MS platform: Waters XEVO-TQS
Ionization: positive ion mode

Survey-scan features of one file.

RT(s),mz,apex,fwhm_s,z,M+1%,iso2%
89,201.086,2.7e7,47,-,-,-
89,200.894,2.4e7,51,-,-,-
89,198.525,2.4e7,47,-,-,-
89,200.958,2.3e7,47,-,-,-
89,200.765,2.1e7,51,-,-,-
89,200.637,1.7e7,47,-,-,-
89,158.319,1.6e7,51,-,-,-
89,142.250,1.1e7,51,-,-,-
89,158.383,1.1e7,47,-,-,-
89,159.920,9.3e6,47,-,-,-
89,232.583,7.3e6,44,-,-,-
89,215.746,5.3e6,32,-,-,-
89,124.003,5.1e6,41,-,-,-
89,184.376,5.1e6,51,-,-,-
92,198.717,5.0e7,51,-,-,-
92,198.589,3.6e7,51,-,-,-
92,157.679,2.9e7,51,-,-,-
92,157.615,2.7e7,51,-,-,-
92,199.357,2.4e7,51,-,-,-
92,200.829,2.4e7,47,-,-,-
92,360.362,2.4e7,28,-,-,-
92,359.914,2.1e7,28,-,-,-
92,360.554,1.7e7,35,-,-,-
92,360.618,1.4e7,32,-,-,-
92,359.850,1.4e7,32,-,-,-
92,157.487,1.1e7,51,-,-,-
92,183.800,1.1e7,47,-,-,-
92,159.728,8.4e6,47,-,-,-
92,175.221,7.9e6,51,-,-,-
92,361.002,7.5e6,38,-,-,-
92,307.036,7.5e6,44,-,-,-
92,174.645,7.4e6,51,-,-,-
92,360.746,7.1e6,28,-,-,-
92,155.887,6.6e6,41,-,-,-
92,146.859,6.4e6,51,-,-,-
92,173.172,6.2e6,44,-,-,-
92,175.349,5.6e6,44,-,-,-
92,212.033,5.5e6,25,-,-,-
92,155.823,5.4e6,38,-,-,-
92,177.142,5.1e6,44,-,-,-
92,278.997,5.0e6,73,-,-,-
92,334.179,5.0e6,28,-,-,-
95,332.195,1.1e8,35,-,-,-
95,332.387,1.0e8,35,-,-,-
95,332.323,1.0e8,38,-,-,-
95,332.131,9.7e7,41,-,-,-
95,332.259,9.7e7,38,-,-,-
95,332.067,9.3e7,38,-,-,-
95,332.003,9.1e7,38,-,-,-
95,332.451,9.1e7,35,-,-,-
95,332.515,8.9e7,38,-,-,-
95,332.579,6.9e7,35,-,-,-
95,331.875,6.8e7,38,-,-,-
95,332.643,4.9e7,32,-,-,-
95,331.811,4.8e7,41,-,-,-
95,157.807,3.3e7,51,-,-,-
95,157.935,3.3e7,51,-,-,-
95,157.743,3.3e7,51,-,-,-
95,304.092,2.7e7,38,-,-,-
95,333.475,2.7e7,28,-,-,-
95,333.155,2.7e7,38,-,-,-
95,332.963,2.7e7,32,-,-,-
95,333.219,2.6e7,41,-,-,-
95,333.027,2.6e7,35,-,-,-
95,331.747,2.6e7,25,-,-,-
95,158.255,2.6e7,51,-,-,-
95,360.170,2.6e7,28,-,-,-
95,360.106,2.5e7,32,-,-,-
95,360.234,2.5e7,28,-,-,-
95,333.091,2.5e7,41,-,-,-
95,360.042,2.4e7,28,-,-,-
95,360.426,2.3e7,28,-,-,-
95,360.490,2.3e7,25,-,-,-
95,359.978,2.2e7,28,-,-,-
95,360.298,2.2e7,35,-,-,-
95,332.835,2.1e7,32,-,-,-
95,304.540,1.8e7,41,-,-,-
95,59.082,1.5e7,47,-,-,-
95,59.018,1.4e7,51,-,-,-
95,233.224,1.1e7,47,-,-,-
95,159.984,9.9e6,47,-,-,-
95,359.786,9.7e6,32,-,-,-
95,360.682,9.5e6,25,-,-,-
95,361.514,9.4e6,25,-,-,-
95,174.901,9.3e6,51,-,-,-
95,361.130,9.2e6,28,-,-,-
95,331.683,9.0e6,25,-,-,-
95,361.258,9.0e6,28,-,-,-
95,305.052,8.6e6,32,-,-,-
95,307.100,8.4e6,47,-,-,-
95,304.924,8.3e6,32,-,-,-
95,361.322,8.3e6,28,-,-,-
95,303.772,8.2e6,35,-,-,-
95,360.938,7.7e6,25,-,-,-
95,360.810,7.7e6,32,-,-,-
95,361.194,7.6e6,35,-,-,-
95,361.450,7.6e6,35,-,-,-
95,361.066,7.4e6,32,-,-,-
95,306.844,6.9e6,38,-,-,-
95,361.386,6.7e6,32,-,-,-
